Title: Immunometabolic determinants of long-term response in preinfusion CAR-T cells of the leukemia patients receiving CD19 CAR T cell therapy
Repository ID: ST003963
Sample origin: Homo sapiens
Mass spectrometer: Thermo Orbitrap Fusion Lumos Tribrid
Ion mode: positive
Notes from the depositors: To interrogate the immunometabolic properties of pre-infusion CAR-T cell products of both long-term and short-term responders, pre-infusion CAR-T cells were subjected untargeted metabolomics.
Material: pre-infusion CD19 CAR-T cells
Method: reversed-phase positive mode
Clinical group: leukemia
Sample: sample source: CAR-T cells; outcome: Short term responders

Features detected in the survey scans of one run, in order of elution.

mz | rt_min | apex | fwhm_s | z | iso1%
543.1466 | 11.96 | 1.9e5 | 2 | - | -
682.5622 | 11.96 | 1.7e5 | 5 | - | -
178.1227 | 11.97 | 1.2e6 | 3 | - | -
186.2217 | 11.97 | 1.0e6 | 3 | - | -
216.9227 | 11.97 | 1.0e6 | 5 | - | -
725.5575 | 11.97 | 9.4e5 | 8 | 1 | 43
194.1176 | 11.97 | 8.7e5 | 4 | - | -
144.9822 | 11.97 | 7.2e5 | 19 | - | -
933.5437 | 11.97 | 5.7e5 | 4 | 1 | 41
218.2114 | 11.97 | 5.5e5 | 4 | - | -
132.1382 | 11.97 | 5.3e5 | 4 | - | -
447.9042 | 11.97 | 4.6e5 | 4 | - | -
142.1590 | 11.97 | 4.5e5 | 3 | - | -
218.9197 | 11.97 | 3.8e5 | 4 | - | -
731.5421 | 11.97 | 3.4e5 | 12 | - | -
818.6395 | 11.97 | 2.8e5 | 3 | - | -
675.5439 | 11.97 | 2.8e5 | 11 | - | -
793.4965 | 11.97 | 2.5e5 | 8 | - | -
820.5231 | 11.97 | 2.3e5 | 2 | - | -
918.5415 | 11.97 | 2.1e5 | 4 | - | -
874.5526 | 11.97 | 2.1e5 | 5 | - | -
771.5720 | 11.97 | 2.0e5 | 10 | - | -
1153.7189 | 11.97 | 2.0e5 | 7 | - | -
1001.5315 | 11.97 | 1.9e5 | 2 | - | -
880.5878 | 11.97 | 1.9e5 | 8 | - | -
846.6699 | 11.97 | 1.8e5 | 4 | - | -
153.1023 | 11.97 | 1.8e5 | 4 | - | -
791.5787 | 11.97 | 1.8e5 | 9 | - | -
930.6970 | 11.97 | 1.7e5 | 5 | - | -
184.8890 | 11.97 | 1.7e5 | 3 | - | -
818.5664 | 11.97 | 1.5e5 | 8 | - | -
831.6148 | 11.97 | 1.5e5 | 5 | - | -
777.5623 | 11.97 | 1.5e5 | 5 | - | -
294.9391 | 11.98 | 1.4e6 | 4 | - | -
804.5519 | 11.98 | 1.2e6 | 8 | 1 | 48
566.8889 | 11.98 | 1.2e6 | 4 | - | -
836.6116 | 11.98 | 9.2e5 | 11 | 1 | 49
114.0912 | 11.98 | 8.6e5 | 4 | - | -
854.5690 | 11.98 | 7.6e5 | 10 | 1 | 60
446.8880 | 11.98 | 7.4e5 | 3 | - | -
798.5398 | 11.98 | 6.7e5 | 5 | 1 | 50
634.8763 | 11.98 | 6.7e5 | 3 | - | -
850.5534 | 11.98 | 6.6e5 | 5 | 1 | 43
766.5746 | 11.98 | 6.3e5 | 11 | 1 | 48
378.9004 | 11.98 | 6.3e5 | 3 | - | -
214.2529 | 11.98 | 5.7e5 | 4 | - | -
420.8853 | 11.98 | 5.5e5 | 4 | - | -
796.5249 | 11.98 | 5.3e5 | 5 | 1 | 81
848.5393 | 11.98 | 4.6e5 | 4 | 1 | 42
352.8978 | 11.98 | 4.6e5 | 4 | - | -
514.8755 | 11.98 | 4.4e5 | 2 | - | -
895.7149 | 11.98 | 4.1e5 | 4 | 1 | 60
828.5519 | 11.98 | 3.9e5 | 8 | 1 | 66
138.0912 | 11.98 | 3.7e5 | 8 | - | -
826.5721 | 11.98 | 3.7e5 | 4 | 1 | 48
274.2741 | 11.98 | 3.2e5 | 2 | - | -
146.9804 | 11.98 | 2.9e5 | 20 | - | -
310.9131 | 11.98 | 2.8e5 | 3 | - | -
770.5082 | 11.98 | 2.6e5 | 7 | 3 | 204
822.5360 | 11.98 | 2.6e5 | 4 | - | -
824.5527 | 11.98 | 2.3e5 | 4 | 1 | 46
583.8794 | 11.98 | 2.2e5 | 4 | - | -
876.5691 | 11.98 | 2.2e5 | 3 | - | -
742.5728 | 11.98 | 2.1e5 | 8 | - | -
580.3612 | 11.98 | 1.9e5 | 11 | - | -
899.5587 | 11.98 | 1.7e5 | 4 | - | -
745.5936 | 11.98 | 1.6e5 | 12 | - | -
230.2481 | 11.98 | 1.6e5 | 2 | - | -
807.6359 | 11.98 | 1.6e5 | 7 | - | -
174.9380 | 11.98 | 1.5e5 | 2 | - | -
140.0680 | 11.99 | 1.4e6 | 3 | - | -
754.5366 | 11.99 | 9.5e5 | 8 | 1 | 44
702.8639 | 11.99 | 8.9e5 | 3 | - | -
540.8898 | 11.99 | 8.8e5 | 3 | - | -
608.8774 | 11.99 | 8.6e5 | 3 | - | -
472.9022 | 11.99 | 7.7e5 | 3 | - | -
794.6059 | 11.99 | 7.2e5 | 12 | - | -
816.6411 | 11.99 | 6.6e5 | 12 | - | -
488.8733 | 11.99 | 5.8e5 | 4 | - | -
838.8385 | 11.99 | 5.4e5 | 3 | - | -
556.8611 | 11.99 | 4.9e5 | 4 | - | -
897.7280 | 11.99 | 4.2e5 | 5 | 1 | 61
624.8491 | 11.99 | 4.0e5 | 3 | - | -
832.7643 | 11.99 | 4.0e5 | 11 | - | -
775.6043 | 11.99 | 3.9e5 | 12 | - | -
156.0421 | 11.99 | 3.7e5 | 3 | - | -
778.5364 | 11.99 | 3.5e5 | 6 | - | -
152.0706 | 11.99 | 3.5e5 | 4 | - | -
744.8526 | 11.99 | 3.5e5 | 2 | - | -
740.5580 | 11.99 | 3.1e5 | 10 | - | -
773.6245 | 11.99 | 2.7e5 | 12 | - | -
676.8649 | 11.99 | 2.5e5 | 2 | - | -
859.6034 | 11.99 | 2.5e5 | 11 | - | -
752.5214 | 11.99 | 2.2e5 | 5 | - | -
728.5208 | 11.99 | 2.1e5 | 8 | - | -
861.6189 | 11.99 | 2.0e5 | 10 | 1 | 52
222.1126 | 11.99 | 1.8e5 | 7 | - | -
833.6511 | 11.99 | 1.7e5 | 6 | - | -
268.1041 | 12.00 | 2.9e5 | 60 | - | -
790.5749 | 12.00 | 2.4e5 | 11 | - | -
147.1128 | 12.00 | 2.3e5 | 37 | - | -
217.1196 | 12.01 | 9.3e5 | 2 | - | -
111.0915 | 12.01 | 7.3e5 | 2 | - | -
151.0978 | 12.01 | 7.1e5 | 4 | - | -
110.0712 | 12.01 | 6.8e5 | 4 | - | -
705.5853 | 12.01 | 5.5e5 | 11 | 1 | 35
140.0817 | 12.01 | 4.7e5 | 4 | - | -
192.1243 | 12.01 | 4.1e5 | 2 | - | -
153.1134 | 12.01 | 3.9e5 | 5 | - | -
122.0712 | 12.01 | 3.9e5 | 4 | - | -
744.5908 | 12.01 | 3.6e5 | 11 | - | -
202.1084 | 12.01 | 3.5e5 | 2 | - | -
112.0868 | 12.01 | 3.2e5 | 4 | - | -
748.6154 | 12.01 | 3.1e5 | 11 | - | -
792.5892 | 12.01 | 2.8e5 | 12 | 1 | 56
176.0931 | 12.01 | 2.8e5 | 2 | - | -
149.0822 | 12.01 | 2.7e5 | 3 | - | -
150.1026 | 12.01 | 2.5e5 | 3 | - | -
178.1089 | 12.01 | 2.3e5 | 2 | - | -
137.0821 | 12.01 | 2.1e5 | 3 | - | -
442.8698 | 12.01 | 2.0e5 | 2 | - | -
109.0759 | 12.01 | 1.6e5 | 3 | - | -
374.8825 | 12.01 | 1.6e5 | 4 | - | -
811.6684 | 12.02 | 7.0e5 | 10 | - | -
706.5383 | 12.02 | 5.9e5 | 11 | 1 | 45
772.6219 | 12.02 | 5.8e5 | 12 | - | -
306.8949 | 12.02 | 4.6e5 | 4 | - | -
701.5601 | 12.02 | 4.4e5 | 11 | 1 | 41
795.6096 | 12.02 | 3.9e5 | 11 | - | -
721.5936 | 12.02 | 3.7e5 | 12 | 1 | 40
496.3404 | 12.02 | 3.5e5 | 5 | - | -
163.0977 | 12.02 | 3.4e5 | 3 | - | -
860.6142 | 12.02 | 3.2e5 | 11 | - | -
136.0868 | 12.02 | 2.9e5 | 3 | - | -
128.1181 | 12.02 | 2.7e5 | 3 | - | -
165.1134 | 12.02 | 2.4e5 | 3 | - | -
308.8902 | 12.02 | 2.2e5 | 3 | - | -
272.9444 | 12.02 | 2.0e5 | 2 | - | -
712.5278 | 12.02 | 1.9e5 | 10 | - | -
800.6146 | 12.02 | 1.8e5 | 11 | - | -
123.0402 | 12.03 | 1.3e6 | 2 | 1 | 6
178.2822 | 12.03 | 6.0e5 | 5 | - | -
288.9220 | 12.03 | 5.6e5 | 3 | - | -
238.9074 | 12.03 | 2.3e5 | 4 | - | -
128.0192 | 12.04 | 8.7e5 | 3 | - | -
110.0086 | 12.04 | 8.6e5 | 4 | 1 | 11
152.9471 | 12.04 | 4.3e5 | 4 | - | -
152.0360 | 12.04 | 4.2e5 | 3 | - | -
220.9346 | 12.04 | 4.1e5 | 4 | - | -
266.9276 | 12.04 | 3.2e5 | 2 | - | -
152.0473 | 12.04 | 2.9e5 | 14 | - | -
124.0410 | 12.04 | 2.7e5 | 4 | - | -
368.8652 | 12.04 | 2.7e5 | 3 | - | -
112.5187 | 12.04 | 2.3e5 | 3 | - | -
128.0818 | 12.04 | 1.8e5 | 3 | - | -
169.0457 | 12.04 | 1.7e5 | 5 | - | -
512.4683 | 12.04 | 1.7e5 | 5 | - | -
193.9737 | 12.04 | 1.7e5 | 4 | - | -
174.9568 | 12.04 | 1.6e5 | 6 | - | -
239.9667 | 12.05 | 1.4e6 | 2 | 1 | 11
140.9956 | 12.05 | 1.4e6 | 4 | - | -
143.9590 | 12.05 | 9.2e5 | 4 | - | -
282.9051 | 12.05 | 8.6e5 | 3 | - | -
207.0175 | 12.05 | 8.0e5 | 4 | - | -
111.5218 | 12.05 | 7.7e5 | 5 | - | -
112.9783 | 12.05 | 6.7e5 | 3 | - | -
154.0050 | 12.05 | 6.4e5 | 3 | - | -
403.8751 | 12.05 | 6.2e5 | 2 | - | -
291.8898 | 12.05 | 5.8e5 | 3 | - | -
142.9912 | 12.05 | 5.6e5 | 4 | - | -
214.9174 | 12.05 | 5.6e5 | 3 | - | -
113.0166 | 12.05 | 5.5e5 | 5 | - | -
300.8780 | 12.05 | 5.1e5 | 3 | - | -
143.9809 | 12.05 | 5.1e5 | 5 | - | -
314.9436 | 12.05 | 4.0e5 | 3 | - | -
350.8926 | 12.05 | 3.6e5 | 3 | - | -
145.9544 | 12.05 | 3.5e5 | 4 | - | -
161.9695 | 12.05 | 3.5e5 | 5 | - | -
259.9360 | 12.05 | 3.5e5 | 3 | - | -
102.5355 | 12.05 | 3.3e5 | 3 | - | -
332.9165 | 12.05 | 3.2e5 | 3 | - | -
291.9277 | 12.05 | 3.1e5 | 3 | - | -
138.0274 | 12.05 | 3.1e5 | 4 | - | -
334.9130 | 12.05 | 2.7e5 | 3 | - | -
129.9790 | 12.05 | 2.5e5 | 4 | - | -
369.9247 | 12.05 | 2.4e5 | 3 | - | -
209.0129 | 12.05 | 2.3e5 | 5 | - | -
298.9663 | 12.05 | 2.3e5 | 2 | - | -
423.8433 | 12.05 | 2.2e5 | 2 | - | -
257.9772 | 12.05 | 2.2e5 | 3 | - | -
341.9045 | 12.05 | 2.1e5 | 3 | - | -
280.9933 | 12.05 | 2.1e5 | 2 | - | -
302.8734 | 12.05 | 2.1e5 | 3 | - | -
100.0243 | 12.05 | 2.0e5 | 4 | - | -
136.0617 | 12.06 | 1.5e6 | 4 | - | -
139.0178 | 12.06 | 1.3e6 | 3 | - | -
140.9616 | 12.06 | 6.5e5 | 4 | - | -
165.9909 | 12.06 | 5.4e5 | 4 | - | -
181.9884 | 12.06 | 5.1e5 | 4 | - | -
156.9906 | 12.06 | 4.6e5 | 8 | - | -
185.9834 | 12.06 | 4.1e5 | 5 | - | -
293.8853 | 12.06 | 4.0e5 | 3 | - | -
385.9022 | 12.06 | 3.8e5 | 2 | - | -
117.9595 | 12.06 | 3.8e5 | 6 | - | -
270.9197 | 12.06 | 3.6e5 | 3 | - | -
116.9718 | 12.06 | 3.4e5 | 4 | - | -
140.9855 | 12.06 | 3.3e5 | 5 | - | -
111.5189 | 12.06 | 2.9e5 | 5 | - | -
354.9322 | 12.06 | 2.9e5 | 7 | - | -
405.8703 | 12.06 | 2.9e5 | 3 | - | -
188.9786 | 12.06 | 2.8e5 | 4 | - | -
421.8475 | 12.06 | 2.7e5 | 3 | - | -
232.9283 | 12.06 | 2.6e5 | 2 | - | -
398.7620 | 12.06 | 2.4e5 | 3 | 2 | 41
158.9860 | 12.06 | 2.2e5 | 6 | - | -
277.9099 | 12.06 | 2.1e5 | 3 | - | -
371.2647 | 12.06 | 2.1e5 | 3 | - | -
167.9863 | 12.06 | 2.0e5 | 5 | - | -
430.8363 | 12.06 | 1.9e5 | 2 | - | -
124.9644 | 12.06 | 1.8e5 | 4 | - | -
144.9569 | 12.06 | 1.7e5 | 3 | - | -
171.0056 | 12.06 | 1.7e5 | 4 | - | -
153.9934 | 12.06 | 1.7e5 | 4 | - | -
316.9391 | 12.06 | 1.6e5 | 2 | - | -
274.9143 | 12.06 | 1.5e5 | 2 | - | -
115.9640 | 12.07 | 1.1e6 | 5 | - | -
112.9667 | 12.07 | 5.5e5 | 6 | - | -
100.0111 | 12.07 | 4.0e5 | 5 | - | -
271.9166 | 12.07 | 3.9e5 | 6 | - | -
100.0139 | 12.07 | 3.7e5 | 4 | - | -
101.5087 | 12.07 | 3.2e5 | 5 | - | -
399.7696 | 12.07 | 3.0e5 | 3 | 2 | 50
138.9800 | 12.07 | 2.2e5 | 3 | - | -
235.9624 | 12.07 | 2.0e5 | 4 | - | -
413.7852 | 12.07 | 1.7e5 | 3 | - | -
223.9885 | 12.08 | 1.0e6 | 10 | - | -
233.9668 | 12.08 | 2.7e5 | 4 | - | -
165.9828 | 12.09 | 6.7e5 | 14 | - | -
802.6626 | 12.09 | 4.9e5 | 4 | - | -
132.0035 | 12.09 | 4.6e5 | 6 | - | -
147.0309 | 12.09 | 3.6e5 | 6 | - | -
173.0301 | 12.09 | 3.2e5 | 6 | - | -
190.9790 | 12.09 | 1.5e5 | 7 | - | -
251.9395 | 12.09 | 1.5e5 | 6 | - | -
145.0353 | 12.09 | 5.5e5 | 14 | - | -
110.0200 | 12.09 | 2.8e5 | 31 | - | -
830.6848 | 12.09 | 2.6e5 | 6 | - | -
178.9908 | 12.09 | 2.0e5 | 10 | - | -
126.9719 | 12.09 | 1.9e5 | 37 | - | -
149.9528 | 12.09 | 1.6e5 | 6 | - | -
195.9935 | 12.10 | 4.8e5 | 24 | - | -
150.0142 | 12.10 | 2.9e5 | 7 | - | -
154.9669 | 12.11 | 2.0e5 | 31 | - | -
113.9636 | 12.12 | 9.9e5 | 6 | - | -
124.0523 | 12.12 | 5.9e5 | 32 | - | -
124.0869 | 12.16 | 4.1e5 | 2 | - | -
158.0028 | 12.19 | 1.2e6 | 31 | - | -
128.9507 | 12.23 | 3.8e5 | 8 | - | -
130.0079 | 12.25 | 3.3e5 | 16 | - | -
124.0869 | 12.26 | 2.7e5 | 6 | - | -
113.1072 | 12.28 | 3.3e5 | 4 | - | -
130.9663 | 12.31 | 2.4e5 | 9 | - | -
172.9563 | 12.33 | 2.3e5 | 13 | - | -
124.0523 | 12.39 | 8.4e5 | 16 | - | -
139.0178 | 12.40 | 1.7e5 | 4 | - | -
130.9663 | 12.41 | 3.5e5 | 6 | - | -
130.0079 | 12.41 | 3.4e5 | 5 | - | -
115.0865 | 12.41 | 2.5e5 | 10 | - | -
154.9902 | 12.42 | 9.2e5 | 16 | - | -
124.0869 | 12.44 | 3.6e5 | 11 | - | -
111.0202 | 12.45 | 3.2e5 | 5 | - | -
115.9640 | 12.45 | 1.7e5 | 3 | - | -
127.0866 | 12.47 | 3.2e5 | 7 | - | -
115.9640 | 12.52 | 1.7e5 | 4 | - | -
204.9668 | 12.52 | 1.7e5 | 26 | - | -
193.9891 | 12.52 | 1.7e5 | 35 | - | -
169.9773 | 12.53 | 9.4e5 | 32 | 1 | 5
186.9564 | 12.53 | 9.3e5 | 36 | - | -
199.9880 | 12.53 | 4.4e5 | 30 | - | -
156.9660 | 12.53 | 2.7e5 | 27 | - | -
128.9507 | 12.54 | 8.9e5 | 31 | - | -
137.9874 | 12.54 | 6.8e5 | 31 | - | -
130.9663 | 12.54 | 5.3e5 | 8 | - | -
143.0396 | 12.54 | 5.2e5 | 36 | - | -
130.0079 | 12.54 | 4.3e5 | 15 | - | -
162.9981 | 12.54 | 2.4e5 | 21 | - | -
111.9844 | 12.54 | 2.3e5 | 33 | - | -
148.9770 | 12.54 | 1.7e5 | 26 | - | -
303.8840 | 12.55 | 2.1e5 | 23 | - | -
120.0236 | 12.55 | 1.8e5 | 34 | - | -
118.0862 | 12.57 | 1.5e6 | 9 | - | -
122.0964 | 12.57 | 3.0e5 | 18 | - | -
236.9388 | 12.57 | 2.0e5 | 35 | - | -
190.9931 | 12.57 | 1.6e5 | 24 | - | -
176.9720 | 12.58 | 4.5e5 | 28 | - | -
171.9929 | 12.59 | 5.1e5 | 27 | - | -
111.9683 | 12.59 | 1.7e5 | 34 | - | -
113.1073 | 12.60 | 3.6e5 | 18 | - | -
115.0865 | 12.60 | 3.1e5 | 2 | - | -
116.0526 | 12.60 | 2.4e5 | 38 | - | -
114.9714 | 12.60 | 2.2e5 | 32 | - | -
130.9664 | 12.62 | 5.5e5 | 15 | - | -
127.0866 | 12.63 | 3.8e5 | 8 | - | -
118.0862 | 12.66 | 1.4e6 | 14 | - | -
182.9853 | 12.66 | 8.5e5 | 49 | - | -
113.1072 | 12.67 | 3.9e5 | 6 | - | -
139.9821 | 12.68 | 2.7e5 | 22 | - | -
179.0928 | 12.74 | 2.9e5 | 14 | - | -
124.0869 | 12.77 | 9.7e5 | 10 | 1 | 8
140.0818 | 12.77 | 6.0e5 | 14 | - | -
131.0815 | 12.79 | 3.6e5 | 15 | - | -
116.0526 | 12.80 | 3.7e5 | 12 | - | -
115.0865 | 12.82 | 6.0e5 | 17 | - | -
157.0972 | 12.82 | 3.9e5 | 135 | - | -
111.0552 | 12.82 | 2.9e5 | 41 | - | -
167.0815 | 12.82 | 1.5e5 | 134 | - | -
113.1073 | 12.83 | 5.8e5 | 7 | - | -
113.0709 | 12.83 | 5.1e5 | 28 | - | -
125.0709 | 12.83 | 3.4e5 | 116 | - | -
114.0549 | 12.83 | 3.1e5 | 11 | 1 | 10
116.0705 | 12.83 | 2.4e5 | 136 | - | -
137.0708 | 12.83 | 1.7e5 | 18 | - | -
171.1127 | 12.83 | 1.7e5 | 13 | - | -
187.1078 | 12.84 | 4.2e5 | 92 | 1 | 10
129.0658 | 12.84 | 3.5e5 | 18 | - | -
173.0920 | 12.84 | 3.5e5 | 134 | 1 | 11
126.0549 | 12.84 | 3.3e5 | 21 | - | -
145.0972 | 12.84 | 3.1e5 | 136 | - | -
145.1336 | 12.84 | 2.8e5 | 130 | - | -
121.0841 | 12.84 | 1.6e5 | 60 | - | -
127.0866 | 12.85 | 9.8e5 | 18 | - | -
129.1022 | 12.85 | 5.9e5 | 17 | - | -
116.0526 | 12.85 | 4.1e5 | 9 | - | -
185.0922 | 12.85 | 3.9e5 | 136 | - | -
201.1234 | 12.85 | 2.8e5 | 97 | 1 | 19
255.1775 | 12.85 | 2.5e5 | 131 | - | -
141.1022 | 12.85 | 1.8e5 | 14 | - | -
169.0971 | 12.85 | 1.7e5 | 26 | - | -
195.1227 | 12.85 | 1.6e5 | 36 | - | -
124.0869 | 12.86 | 8.4e5 | 2 | - | -
197.1033 | 12.86 | 4.2e5 | 11 | - | -
178.2841 | 12.87 | 1.7e5 | 4 | - | -
173.1284 | 12.88 | 7.9e5 | 96 | - | -
113.1072 | 12.88 | 6.3e5 | 3 | - | -
128.9507 | 12.89 | 9.2e5 | 25 | - | -
130.9663 | 12.89 | 6.4e5 | 3 | - | -
169.9773 | 12.89 | 6.2e5 | 21 | - | -
171.9929 | 12.89 | 4.6e5 | 28 | - | -
172.9771 | 12.89 | 4.1e5 | 85 | - | -
137.9873 | 12.89 | 3.8e5 | 23 | - | -
223.9885 | 12.89 | 2.4e5 | 121 | - | -
139.9878 | 12.89 | 2.3e5 | 47 | - | -
165.9828 | 12.89 | 2.2e5 | 23 | - | -
162.9981 | 12.89 | 1.7e5 | 17 | - | -
193.9891 | 12.89 | 1.5e5 | 71 | - | -
176.9720 | 12.90 | 4.7e5 | 48 | - | -
143.0396 | 12.90 | 3.8e5 | 22 | - | -
113.0345 | 12.90 | 2.5e5 | 20 | - | -
195.9935 | 12.90 | 1.8e5 | 20 | - | -
167.0127 | 12.91 | 2.5e5 | 15 | - | -
113.1072 | 12.94 | 4.5e5 | 3 | - | -
143.9969 | 12.94 | 2.3e5 | 54 | - | -
115.9640 | 12.95 | 1.6e5 | 33 | - | -
114.0549 | 12.97 | 3.3e5 | 14 | - | -
130.9664 | 12.98 | 8.3e5 | 8 | - | -
129.0658 | 12.98 | 3.1e5 | 9 | - | -
125.9862 | 12.99 | 7.3e5 | 35 | - | -
113.1073 | 12.99 | 4.7e5 | 4 | - | -
137.0651 | 12.99 | 3.5e5 | 96 | - | -
116.0526 | 13.01 | 3.4e5 | 6 | - | -
167.0895 | 13.04 | 2.2e5 | 99 | - | -
127.0866 | 13.05 | 4.6e5 | 113 | - | -
137.1324 | 13.05 | 3.9e5 | 26 | - | -
125.0363 | 13.05 | 3.2e5 | 24 | - | -
130.9664 | 13.09 | 8.0e5 | 9 | - | -
130.0079 | 13.09 | 5.2e5 | 15 | - | -
148.9770 | 13.09 | 2.5e5 | 69 | - | -
102.0130 | 13.09 | 1.9e5 | 96 | - | -
131.9742 | 13.09 | 1.8e5 | 75 | - | -
303.8839 | 13.09 | 1.8e5 | 32 | - | -
148.0186 | 13.10 | 1.8e5 | 121 | - | -
156.9660 | 13.11 | 3.3e5 | 80 | - | -
113.1073 | 13.12 | 5.1e5 | 8 | - | -
111.9683 | 13.12 | 1.6e5 | 62 | - | -
145.0353 | 13.14 | 2.5e5 | 51 | - | -
137.1324 | 13.17 | 4.2e5 | 7 | - | -
125.0363 | 13.17 | 3.4e5 | 10 | - | -
130.0498 | 13.21 | 3.9e5 | 30 | - | -
120.0236 | 13.21 | 3.8e5 | 35 | - | -
114.0549 | 13.21 | 3.4e5 | 10 | - | -
236.9388 | 13.21 | 2.7e5 | 105 | - | -
114.9714 | 13.22 | 3.8e5 | 121 | - | -
113.0345 | 13.22 | 3.7e5 | 17 | - | -
129.0658 | 13.24 | 4.1e5 | 14 | - | -
111.0552 | 13.24 | 3.1e5 | 11 | - | -
182.9853 | 13.25 | 8.7e5 | 80 | - | -
113.1073 | 13.25 | 4.9e5 | 7 | - | -
130.0079 | 13.26 | 5.9e5 | 15 | - | -
158.0028 | 13.27 | 1.1e6 | 121 | - | -
114.0548 | 13.27 | 3.7e5 | 2 | - | -
